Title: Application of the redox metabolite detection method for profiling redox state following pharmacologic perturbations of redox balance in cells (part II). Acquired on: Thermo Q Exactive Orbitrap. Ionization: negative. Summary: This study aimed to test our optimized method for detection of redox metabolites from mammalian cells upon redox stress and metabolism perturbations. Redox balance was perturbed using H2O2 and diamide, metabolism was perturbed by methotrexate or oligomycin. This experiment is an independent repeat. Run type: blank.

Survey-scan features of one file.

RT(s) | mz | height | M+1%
274 | 215.093 | 1.8e4 | -
274 | 142.051 | 1.6e4 | -
274 | 252.091 | 1.6e4 | -
274 | 162.020 | 1.5e4 | -
274 | 188.944 | 1.5e4 | -
274 | 262.153 | 1.4e4 | -
274 | 293.151 | 1.3e4 | -
275 | 293.195 | 1.8e4 | -
275 | 299.150 | 1.3e4 | -
276 | 119.035 | 2.9e4 | -
276 | 134.895 | 2.8e4 | -
276 | 164.002 | 2.5e4 | -
276 | 356.191 | 2.0e4 | -
276 | 153.042 | 1.9e4 | -
276 | 230.986 | 1.8e4 | -
276 | 329.234 | 1.5e4 | -
276 | 501.055 | 1.3e4 | -
279 | 149.061 | 2.1e4 | -
279 | 257.240 | 1.9e4 | -
279 | 423.183 | 1.8e4 | -
279 | 92.025 | 1.8e4 | -
279 | 266.151 | 1.7e4 | -
279 | 227.166 | 1.7e4 | -
279 | 490.874 | 1.6e4 | -
279 | 271.228 | 1.5e4 | -
279 | 181.087 | 1.4e4 | -
281 | 166.041 | 2.2e4 | -
281 | 229.935 | 1.9e4 | -
281 | 371.967 | 1.8e4 | -
281 | 356.997 | 1.8e4 | -
281 | 316.141 | 1.7e4 | -
281 | 420.854 | 1.4e4 | -
281 | 365.165 | 1.3e4 | -
281 | 522.806 | 1.3e4 | -
283 | 299.099 | 2.7e4 | -
283 | 129.039 | 2.4e4 | -
283 | 141.056 | 2.3e4 | -
283 | 114.020 | 2.1e4 | -
283 | 313.079 | 2.0e4 | -
283 | 376.861 | 2.0e4 | -
283 | 127.004 | 1.9e4 | -
283 | 226.109 | 1.9e4 | -
283 | 165.997 | 1.9e4 | -
283 | 255.124 | 1.8e4 | -
283 | 246.898 | 1.8e4 | -
283 | 328.156 | 1.5e4 | -
283 | 254.919 | 1.3e4 | -
285 | 295.138 | 2.5e4 | -
285 | 213.150 | 2.2e4 | -
285 | 365.177 | 2.1e4 | -
285 | 139.077 | 2.0e4 | -
285 | 221.182 | 1.8e4 | -
285 | 267.161 | 1.7e4 | -
285 | 295.207 | 1.6e4 | -
287 | 93.018 | 2.4e4 | -
287 | 164.035 | 2.0e4 | -
287 | 280.904 | 2.0e4 | -
287 | 153.042 | 1.8e4 | -
287 | 381.028 | 1.6e4 | -
287 | 186.114 | 1.4e4 | -
287 | 297.280 | 1.4e4 | -
287 | 321.896 | 1.3e4 | -
290 | 140.072 | 2.6e4 | -
290 | 167.054 | 2.0e4 | -
290 | 213.113 | 1.8e4 | -
290 | 149.995 | 1.8e4 | -
290 | 306.986 | 1.8e4 | -
290 | 213.077 | 1.7e4 | -
290 | 182.931 | 1.7e4 | -
290 | 283.192 | 1.4e4 | -
290 | 356.282 | 1.4e4 | -
292 | 227.129 | 2.9e4 | -
292 | 116.072 | 2.7e4 | -
292 | 126.031 | 2.5e4 | -
292 | 93.001 | 2.0e4 | -
292 | 183.139 | 1.8e4 | -
292 | 180.989 | 1.8e4 | -
292 | 257.982 | 1.7e4 | -
292 | 228.161 | 1.6e4 | -
292 | 236.079 | 1.5e4 | -
292 | 337.206 | 1.5e4 | -
292 | 298.047 | 1.4e4 | -
292 | 313.015 | 1.4e4 | -
294 | 101.981 | 2.7e4 | -
294 | 121.066 | 1.9e4 | -
294 | 83.014 | 1.9e4 | -
294 | 314.007 | 1.9e4 | -
294 | 93.019 | 1.9e4 | -
294 | 311.223 | 1.6e4 | -
294 | 168.013 | 1.5e4 | -
294 | 466.989 | 1.5e4 | -
294 | 243.180 | 1.4e4 | -
296 | 351.162 | 1.8e4 | -
296 | 275.013 | 1.7e4 | -
296 | 228.938 | 1.7e4 | -
296 | 490.874 | 1.5e4 | -
296 | 293.151 | 1.5e4 | -
296 | 267.161 | 1.5e4 | -
296 | 251.032 | 1.4e4 | -
296 | 223.109 | 1.3e4 | -
298 | 145.014 | 2.5e4 | -
298 | 187.134 | 2.0e4 | -
298 | 130.931 | 1.9e4 | -
298 | 241.181 | 1.8e4 | -
298 | 96.009 | 1.6e4 | -
298 | 189.943 | 1.6e4 | -
298 | 313.079 | 1.5e4 | -
298 | 149.061 | 1.5e4 | -
298 | 612.800 | 1.3e4 | -
301 | 114.056 | 3.0e4 | -
301 | 201.113 | 2.9e4 | -
301 | 127.040 | 2.8e4 | -
301 | 127.004 | 2.4e4 | -
301 | 225.161 | 2.3e4 | -
301 | 138.911 | 2.0e4 | -
301 | 700.486 | 1.7e4 | -
301 | 79.957 | 1.7e4 | -
301 | 246.898 | 1.6e4 | -
301 | 457.126 | 1.6e4 | -
301 | 475.322 | 1.5e4 | -
301 | 239.093 | 1.5e4 | -
301 | 257.240 | 1.4e4 | -
301 | 298.247 | 1.4e4 | -
301 | 92.025 | 1.4e4 | -
301 | 471.142 | 1.4e4 | -
303 | 378.874 | 2.3e4 | -
303 | 107.934 | 2.1e4 | -
303 | 140.035 | 1.8e4 | -
303 | 323.169 | 1.4e4 | -
305 | 134.895 | 2.1e4 | -
305 | 180.067 | 1.9e4 | -
305 | 251.165 | 1.9e4 | -
305 | 229.072 | 1.7e4 | -
305 | 293.195 | 1.6e4 | -
305 | 365.071 | 1.4e4 | -
305 | 325.168 | 1.3e4 | -
305 | 221.182 | 1.3e4 | -
305 | 287.993 | 1.3e4 | -
305 | 325.157 | 1.3e4 | -
306 | 227.093 | 1.7e4 | -
307 | 353.201 | 2.1e4 | -
307 | 213.143 | 2.1e4 | -
307 | 347.887 | 2.0e4 | -
307 | 265.164 | 2.0e4 | -
307 | 124.040 | 2.0e4 | -
307 | 139.077 | 1.8e4 | -
307 | 309.153 | 1.7e4 | -
307 | 149.061 | 1.7e4 | -
307 | 546.825 | 1.6e4 | -
307 | 224.093 | 1.4e4 | -
309 | 201.077 | 2.8e4 | -
309 | 158.944 | 2.7e4 | -
309 | 191.108 | 2.6e4 | -
309 | 111.045 | 2.5e4 | -
309 | 133.066 | 2.3e4 | -
309 | 225.150 | 2.2e4 | -
309 | 247.171 | 2.0e4 | -
309 | 125.024 | 1.9e4 | -
309 | 247.931 | 1.8e4 | -
309 | 629.907 | 1.7e4 | -
309 | 213.150 | 1.6e4 | -
309 | 352.004 | 1.5e4 | -
309 | 227.165 | 1.5e4 | -
309 | 123.056 | 1.5e4 | -
309 | 291.895 | 1.4e4 | -
309 | 314.886 | 1.4e4 | -
309 | 395.982 | 1.3e4 | -
309 | 257.925 | 1.3e4 | -
309 | 234.933 | 1.3e4 | -
311 | 114.020 | 2.3e4 | -
311 | 461.062 | 2.0e4 | -
311 | 141.056 | 1.7e4 | -
311 | 262.153 | 1.7e4 | -
311 | 158.082 | 1.5e4 | -
311 | 431.031 | 1.4e4 | -
311 | 336.869 | 1.3e4 | -
311 | 500.815 | 1.3e4 | -
314 | 288.887 | 2.8e4 | -
314 | 167.054 | 2.6e4 | -
314 | 152.072 | 2.5e4 | -
314 | 228.161 | 2.0e4 | -
314 | 229.145 | 1.8e4 | -
314 | 299.149 | 1.5e4 | -
314 | 252.091 | 1.3e4 | -
316 | 235.182 | 2.5e4 | -
316 | 207.945 | 2.3e4 | -
316 | 107.934 | 2.1e4 | -
316 | 126.031 | 1.8e4 | -
316 | 490.302 | 1.8e4 | -
316 | 118.051 | 1.7e4 | -
316 | 241.181 | 1.5e4 | -
316 | 308.058 | 1.3e4 | -
318 | 121.066 | 2.3e4 | -
318 | 386.183 | 2.0e4 | -
318 | 376.861 | 1.6e4 | -
319 | 280.207 | 2.4e4 | -
320 | 315.255 | 2.3e4 | -
320 | 151.077 | 2.2e4 | -
320 | 304.901 | 1.3e4 | -
322 | 127.040 | 2.6e4 | -
322 | 141.056 | 2.4e4 | -
322 | 112.040 | 2.1e4 | -
322 | 321.107 | 1.9e4 | -
322 | 395.091 | 1.8e4 | -
322 | 215.093 | 1.8e4 | -
322 | 313.015 | 1.7e4 | -
322 | 93.001 | 1.5e4 | -
325 | 280.236 | 2.6e4 | -
325 | 433.950 | 2.2e4 | -
325 | 315.055 | 1.9e4 | -
325 | 143.916 | 1.8e4 | -
325 | 267.160 | 1.6e4 | -
325 | 275.013 | 1.6e4 | -
325 | 372.067 | 1.4e4 | -
325 | 126.093 | 1.4e4 | -
325 | 379.882 | 1.3e4 | -
327 | 153.092 | 2.7e4 | -
327 | 207.103 | 2.3e4 | -
327 | 182.956 | 2.3e4 | -
327 | 351.162 | 2.1e4 | -
327 | 123.009 | 2.0e4 | -
327 | 227.093 | 1.9e4 | -
327 | 252.091 | 1.8e4 | -
327 | 492.871 | 1.5e4 | -
327 | 323.169 | 1.4e4 | -
329 | 192.103 | 3.0e4 | -
329 | 125.061 | 2.7e4 | -
329 | 152.072 | 2.3e4 | -
329 | 168.013 | 2.3e4 | -
329 | 191.108 | 2.1e4 | -
329 | 250.920 | 1.9e4 | -
329 | 158.082 | 1.9e4 | -
329 | 464.992 | 1.9e4 | -
329 | 140.035 | 1.9e4 | -
329 | 159.030 | 1.8e4 | -
329 | 247.170 | 1.6e4 | -
329 | 226.181 | 1.6e4 | -
329 | 112.988 | 1.4e4 | -
331 | 328.169 | 2.9e4 | -
331 | 393.958 | 2.6e4 | -
331 | 423.223 | 2.0e4 | -
331 | 225.150 | 2.0e4 | -
331 | 74.033 | 2.0e4 | -
331 | 306.986 | 1.8e4 | -
331 | 115.007 | 1.8e4 | -
331 | 93.018 | 1.8e4 | -
331 | 254.015 | 1.6e4 | -
331 | 213.113 | 1.6e4 | -
331 | 241.108 | 1.4e4 | -
331 | 286.013 | 1.4e4 | -
331 | 123.056 | 1.3e4 | -
331 | 236.079 | 1.3e4 | -
333 | 125.024 | 2.2e4 | -
333 | 440.008 | 2.1e4 | -
333 | 181.959 | 2.0e4 | -
333 | 131.071 | 1.8e4 | -
333 | 299.149 | 1.5e4 | -
333 | 344.854 | 1.5e4 | -
333 | 183.139 | 1.5e4 | -
333 | 462.995 | 1.4e4 | -
333 | 376.861 | 1.3e4 | -
336 | 116.035 | 2.4e4 | -
336 | 82.049 | 2.0e4 | -
336 | 180.067 | 1.7e4 | -
336 | 215.056 | 1.6e4 | -
336 | 126.031 | 1.5e4 | -
336 | 185.046 | 1.5e4 | -
336 | 238.949 | 1.5e4 | -
336 | 341.207 | 1.3e4 | -
336 | 221.182 | 1.3e4 | -
338 | 80.012 | 2.8e4 | -
338 | 72.993 | 2.6e4 | -
338 | 173.046 | 2.3e4 | -
338 | 589.913 | 2.3e4 | -
338 | 105.056 | 2.1e4 | -
338 | 107.934 | 1.8e4 | -
338 | 197.082 | 1.3e4 | -
338 | 298.247 | 1.3e4 | -
339 | 243.087 | 1.3e4 | -
340 | 150.002 | 2.8e4 | -
340 | 206.163 | 2.4e4 | -
340 | 152.002 | 2.4e4 | -
340 | 151.077 | 2.2e4 | -
340 | 377.143 | 2.1e4 | -
340 | 82.030 | 2.0e4 | -
340 | 213.143 | 1.8e4 | -
340 | 149.010 | 1.8e4 | -
340 | 96.009 | 1.7e4 | -
340 | 173.958 | 1.3e4 | -
340 | 501.945 | 1.3e4 | -
342 | 166.041 | 2.2e4 | -
342 | 522.322 | 1.9e4 | -
342 | 243.160 | 1.5e4 | -
342 | 74.025 | 1.5e4 | -
342 | 96.989 | 1.5e4 | -
342 | 237.118 | 1.5e4 | -
342 | 307.996 | 1.3e4 | -
343 | 236.174 | 1.9e4 | -
343 | 269.212 | 1.7e4 | -
344 | 212.002 | 2.8e4 | -
344 | 131.071 | 2.5e4 | -
344 | 291.025 | 2.0e4 | -
344 | 223.077 | 2.0e4 | -
344 | 242.221 | 1.9e4 | -
344 | 251.148 | 1.7e4 | -
344 | 212.075 | 1.5e4 | -
344 | 229.072 | 1.3e4 | -
346 | 379.882 | 2.9e4 | -
346 | 356.997 | 2.2e4 | -
346 | 419.874 | 1.9e4 | -
346 | 396.989 | 1.9e4 | -
346 | 149.995 | 1.8e4 | -
346 | 76.991 | 1.5e4 | -
346 | 241.181 | 1.3e4 | -
346 | 261.133 | 1.3e4 | -
349 | 273.076 | 2.3e4 | -
349 | 303.903 | 2.3e4 | -
349 | 125.024 | 2.3e4 | -
349 | 140.072 | 2.2e4 | -
349 | 241.108 | 2.1e4 | -
349 | 461.063 | 1.9e4 | -
349 | 313.239 | 1.8e4 | -
349 | 96.985 | 1.6e4 | -
349 | 239.093 | 1.6e4 | -
349 | 444.200 | 1.5e4 | -
349 | 319.900 | 1.4e4 | -
349 | 172.971 | 1.3e4 | -
351 | 173.118 | 2.6e4 | -
351 | 136.041 | 2.6e4 | -
351 | 126.031 | 2.4e4 | -
351 | 189.077 | 2.1e4 | -
351 | 215.093 | 2.0e4 | -
351 | 213.150 | 1.9e4 | -
351 | 189.943 | 1.8e4 | -
351 | 490.302 | 1.4e4 | -
353 | 114.020 | 2.5e4 | -
353 | 177.129 | 1.8e4 | -
353 | 395.152 | 1.7e4 | -
353 | 221.182 | 1.7e4 | -
353 | 125.097 | 1.7e4 | -
353 | 421.020 | 1.7e4 | -
353 | 246.057 | 1.4e4 | -
353 | 370.874 | 1.4e4 | -
353 | 231.073 | 1.3e4 | -
354 | 351.162 | 1.3e4 | -
355 | 120.057 | 2.5e4 | -
355 | 433.950 | 2.1e4 | -
355 | 132.030 | 1.8e4 | -
355 | 524.830 | 1.8e4 | -
355 | 313.015 | 1.7e4 | -
355 | 298.047 | 1.6e4 | -
355 | 291.160 | 1.3e4 | -
355 | 133.014 | 1.3e4 | -
357 | 259.107 | 2.9e4 | -
357 | 401.292 | 1.9e4 | -
357 | 109.041 | 1.9e4 | -
357 | 352.004 | 1.7e4 | -
357 | 291.895 | 1.7e4 | -
357 | 112.040 | 1.6e4 | -
357 | 247.912 | 1.6e4 | -
357 | 456.835 | 1.5e4 | -
357 | 262.153 | 1.3e4 | -
357 | 612.799 | 1.3e4 | -
360 | 213.143 | 1.8e4 | -
360 | 180.060 | 1.8e4 | -
360 | 121.066 | 1.6e4 | -
360 | 381.027 | 1.6e4 | -
360 | 246.898 | 1.3e4 | -
360 | 353.201 | 1.3e4 | -
360 | 336.869 | 1.3e4 | -
360 | 166.045 | 1.3e4 | -
362 | 82.049 | 2.5e4 | -
362 | 93.018 | 2.2e4 | -
362 | 189.943 | 1.8e4 | -
362 | 167.108 | 1.8e4 | -
362 | 221.082 | 1.7e4 | -
362 | 505.978 | 1.5e4 | -
362 | 499.922 | 1.3e4 | -
362 | 431.031 | 1.3e4 | -
364 | 213.150 | 2.4e4 | -
364 | 254.221 | 1.9e4 | -
364 | 315.056 | 1.8e4 | -
364 | 522.806 | 1.7e4 | -
364 | 267.161 | 1.5e4 | -
364 | 264.037 | 1.5e4 | -
364 | 490.875 | 1.4e4 | -
364 | 304.901 | 1.3e4 | -
364 | 492.871 | 1.3e4 | -
365 | 412.850 | 1.7e4 | -
366 | 523.940 | 2.5e4 | -
366 | 225.161 | 2.3e4 | -
366 | 107.934 | 2.2e4 | -
366 | 501.946 | 1.5e4 | -
366 | 314.886 | 1.5e4 | -
366 | 546.825 | 1.3e4 | -
366 | 397.199 | 1.3e4 | -
368 | 156.067 | 2.4e4 | -
368 | 158.082 | 2.2e4 | -
368 | 173.046 | 2.0e4 | -
371 | 100.040 | 2.0e4 | -
